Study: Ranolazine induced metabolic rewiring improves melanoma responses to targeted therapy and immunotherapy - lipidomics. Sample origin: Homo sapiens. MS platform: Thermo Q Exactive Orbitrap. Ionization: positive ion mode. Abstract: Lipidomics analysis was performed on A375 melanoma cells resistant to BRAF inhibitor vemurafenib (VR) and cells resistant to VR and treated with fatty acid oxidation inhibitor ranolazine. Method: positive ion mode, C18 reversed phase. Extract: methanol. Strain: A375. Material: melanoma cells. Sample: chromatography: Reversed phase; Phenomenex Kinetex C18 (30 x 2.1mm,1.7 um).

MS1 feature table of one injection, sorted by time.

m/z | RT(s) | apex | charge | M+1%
563.3184 | 116 | 5.4e4 | - | -
351.3267 | 116 | 5.0e4 | - | -
439.3785 | 116 | 4.8e4 | - | -
553.4583 | 116 | 4.6e4 | - | -
152.0476 | 116 | 4.5e4 | - | -
554.1763 | 117 | 2.4e5 | - | -
745.6114 | 117 | 1.8e5 | 1 | 41
423.3837 | 117 | 8.1e4 | - | -
397.1843 | 117 | 7.6e4 | - | -
437.2867 | 117 | 6.9e4 | - | -
489.3175 | 117 | 6.8e4 | - | -
519.2932 | 117 | 6.4e4 | - | -
411.1999 | 117 | 6.4e4 | - | -
302.1967 | 117 | 6.4e4 | - | -
551.3184 | 117 | 5.8e4 | - | -
304.1755 | 117 | 5.6e4 | - | -
511.4485 | 117 | 5.6e4 | - | -
589.3700 | 117 | 5.6e4 | - | -
395.2058 | 117 | 5.5e4 | - | -
393.2229 | 117 | 5.4e4 | - | -
235.1697 | 117 | 5.2e4 | - | -
547.3584 | 117 | 5.2e4 | - | -
493.2764 | 117 | 5.2e4 | - | -
326.2323 | 117 | 5.1e4 | - | -
288.1809 | 117 | 5.0e4 | - | -
437.2511 | 117 | 4.9e4 | - | -
383.1688 | 117 | 4.7e4 | - | -
395.1684 | 117 | 4.3e4 | - | -
357.1521 | 117 | 4.3e4 | - | -
448.2548 | 117 | 4.2e4 | - | -
265.1803 | 117 | 3.6e4 | - | -
371.1012 | 119 | 3.1e5 | 1 | 32
282.2792 | 119 | 2.7e5 | - | -
439.2664 | 119 | 1.4e5 | - | -
451.2654 | 119 | 1.3e5 | - | -
473.2258 | 119 | 1.2e5 | - | -
341.1578 | 119 | 9.2e4 | - | -
339.1423 | 119 | 7.1e4 | - | -
461.2500 | 119 | 6.3e4 | - | -
311.1472 | 119 | 6.1e4 | - | -
367.1727 | 119 | 6.0e4 | - | -
309.1694 | 119 | 6.0e4 | - | -
255.1957 | 119 | 5.8e4 | - | -
169.1225 | 119 | 5.5e4 | - | -
267.1205 | 119 | 5.1e4 | - | -
465.3188 | 119 | 5.0e4 | - | -
523.3612 | 119 | 4.5e4 | - | -
335.2213 | 119 | 3.9e4 | - | -
421.2547 | 120 | 1.2e5 | - | -
391.2440 | 120 | 8.1e4 | - | -
309.1309 | 120 | 6.0e4 | - | -
321.2409 | 120 | 5.8e4 | - | -
345.1524 | 120 | 5.3e4 | - | -
301.1646 | 121 | 5.9e4 | - | -
281.0995 | 121 | 4.8e4 | - | -
339.2898 | 122 | 2.6e5 | - | -
265.2528 | 122 | 2.0e5 | - | -
457.2407 | 122 | 1.0e5 | - | -
295.1153 | 122 | 9.0e4 | - | -
325.1631 | 122 | 7.2e4 | - | -
569.4893 | 122 | 6.5e4 | - | -
227.1644 | 122 | 6.2e4 | - | -
281.1748 | 122 | 5.6e4 | - | -
293.2103 | 122 | 4.8e4 | - | -
441.2468 | 122 | 4.8e4 | - | -
613.5155 | 122 | 4.7e4 | - | -
513.4270 | 122 | 4.4e4 | - | -
440.2686 | 122 | 4.2e4 | - | -
469.2769 | 122 | 4.0e4 | - | -
327.2899 | 124 | 1.9e5 | - | -
438.2441 | 124 | 1.6e5 | - | -
491.2971 | 124 | 1.5e5 | - | -
345.3001 | 124 | 1.4e5 | - | -
539.4789 | 124 | 1.4e5 | - | -
479.2971 | 124 | 1.3e5 | - | -
645.4126 | 124 | 1.1e5 | - | -
375.2487 | 124 | 8.6e4 | - | -
449.2865 | 124 | 8.2e4 | - | -
163.0756 | 124 | 7.9e4 | - | -
475.2661 | 124 | 7.5e4 | - | -
355.1739 | 124 | 6.5e4 | - | -
339.3266 | 124 | 6.3e4 | - | -
353.4524 | 124 | 6.2e4 | - | -
521.3080 | 124 | 6.2e4 | - | -
385.2214 | 124 | 6.0e4 | - | -
387.1996 | 124 | 5.9e4 | - | -
281.1372 | 124 | 5.6e4 | - | -
279.1952 | 124 | 5.1e4 | - | -
212.1285 | 124 | 4.5e4 | - | -
395.2407 | 124 | 4.5e4 | - | -
285.1320 | 124 | 4.3e4 | - | -
139.0948 | 124 | 4.2e4 | - | -
351.1782 | 124 | 4.0e4 | - | -
253.1048 | 124 | 3.8e4 | - | -
363.2527 | 125 | 1.7e5 | - | -
433.2547 | 125 | 1.5e5 | - | -
459.2702 | 125 | 1.2e5 | - | -
329.1576 | 125 | 1.2e5 | - | -
411.2251 | 125 | 8.5e4 | - | -
177.1276 | 125 | 7.0e4 | - | -
385.2346 | 125 | 6.8e4 | - | -
283.1156 | 125 | 6.7e4 | - | -
471.3072 | 125 | 4.7e4 | - | -
408.3083 | 126 | 2.1e5 | - | -
340.3943 | 126 | 1.5e5 | - | -
271.2271 | 126 | 8.8e4 | - | -
297.1314 | 126 | 6.4e4 | - | -
399.3263 | 126 | 5.7e4 | - | -
369.1892 | 126 | 5.6e4 | - | -
191.1432 | 126 | 5.4e4 | - | -
163.1482 | 126 | 4.8e4 | - | -
403.2440 | 128 | 1.1e5 | - | -
226.1803 | 128 | 9.3e4 | - | -
211.1694 | 128 | 6.8e4 | - | -
345.2024 | 128 | 6.0e4 | - | -
375.2125 | 128 | 5.2e4 | - | -
719.5602 | 129 | 3.0e5 | 1 | 42
754.6361 | 129 | 2.0e5 | - | -
393.2979 | 129 | 7.3e4 | - | -
1023.6525 | 129 | 7.3e4 | - | -
393.3726 | 129 | 5.4e4 | - | -
395.3890 | 130 | 2.8e5 | 1 | 23
495.2917 | 130 | 1.3e5 | - | -
729.4323 | 130 | 9.4e4 | - | -
513.3013 | 130 | 8.6e4 | - | -
465.2819 | 130 | 8.4e4 | - | -
561.3396 | 130 | 8.4e4 | - | -
253.1800 | 130 | 7.9e4 | - | -
466.2602 | 130 | 7.1e4 | - | -
505.2762 | 130 | 6.5e4 | - | -
507.3289 | 130 | 5.5e4 | - | -
265.2165 | 130 | 5.2e4 | - | -
763.5660 | 131 | 2.5e5 | - | -
630.1933 | 131 | 1.7e5 | - | -
417.3688 | 131 | 1.7e5 | - | -
277.2851 | 131 | 1.5e5 | - | -
283.2634 | 131 | 1.3e5 | - | -
251.1643 | 131 | 1.2e5 | - | -
473.2862 | 131 | 1.0e5 | - | -
191.1068 | 131 | 1.0e5 | - | -
441.3079 | 131 | 9.4e4 | - | -
531.3288 | 131 | 9.1e4 | - | -
399.1776 | 131 | 9.0e4 | - | -
353.1579 | 131 | 8.1e4 | - | -
151.1483 | 131 | 8.0e4 | - | -
241.1436 | 131 | 7.7e4 | - | -
441.3366 | 131 | 7.6e4 | - | -
593.3647 | 131 | 7.5e4 | - | -
295.2271 | 131 | 7.2e4 | - | -
274.1651 | 131 | 6.7e4 | - | -
161.0962 | 131 | 6.7e4 | - | -
251.2009 | 131 | 6.6e4 | - | -
443.2256 | 131 | 6.2e4 | - | -
441.2247 | 131 | 6.1e4 | - | -
355.2850 | 131 | 5.9e4 | - | -
295.1529 | 131 | 5.8e4 | - | -
221.1538 | 131 | 5.7e4 | - | -
225.1126 | 131 | 5.6e4 | - | -
163.1119 | 131 | 5.6e4 | - | -
323.1850 | 131 | 5.5e4 | - | -
207.1382 | 131 | 5.2e4 | - | -
149.1326 | 131 | 5.0e4 | - | -
307.1904 | 131 | 4.9e4 | - | -
222.1491 | 131 | 4.8e4 | - | -
187.0967 | 131 | 4.8e4 | - | -
293.1747 | 131 | 4.4e4 | - | -
625.5168 | 131 | 4.3e4 | - | -
463.3013 | 133 | 2.1e5 | - | -
283.1540 | 133 | 9.0e4 | - | -
310.3106 | 133 | 8.5e4 | - | -
445.2551 | 133 | 8.3e4 | - | -
195.1020 | 133 | 8.0e4 | - | -
551.3546 | 133 | 8.0e4 | - | -
223.0970 | 133 | 7.9e4 | - | -
295.1906 | 133 | 7.8e4 | - | -
311.1855 | 133 | 7.6e4 | - | -
151.1119 | 133 | 6.9e4 | - | -
269.1384 | 133 | 6.8e4 | - | -
223.1695 | 133 | 6.5e4 | - | -
415.1943 | 133 | 6.4e4 | - | -
309.2063 | 133 | 5.6e4 | - | -
425.2156 | 133 | 5.5e4 | - | -
149.0963 | 133 | 5.4e4 | - | -
982.6243 | 133 | 5.3e4 | - | -
571.3427 | 133 | 4.8e4 | - | -
201.1125 | 133 | 4.6e4 | - | -
179.1432 | 133 | 4.6e4 | - | -
183.1383 | 133 | 4.4e4 | - | -
423.2705 | 134 | 1.0e5 | - | -
362.2173 | 134 | 1.0e5 | - | -
485.2721 | 134 | 9.8e4 | - | -
365.2289 | 134 | 8.4e4 | - | -
325.2010 | 134 | 8.1e4 | - | -
567.3491 | 134 | 7.0e4 | - | -
449.2498 | 134 | 6.9e4 | - | -
285.1697 | 134 | 6.9e4 | - | -
467.2616 | 134 | 6.8e4 | - | -
327.1798 | 134 | 6.2e4 | - | -
515.3339 | 134 | 6.2e4 | - | -
359.2181 | 134 | 6.2e4 | - | -
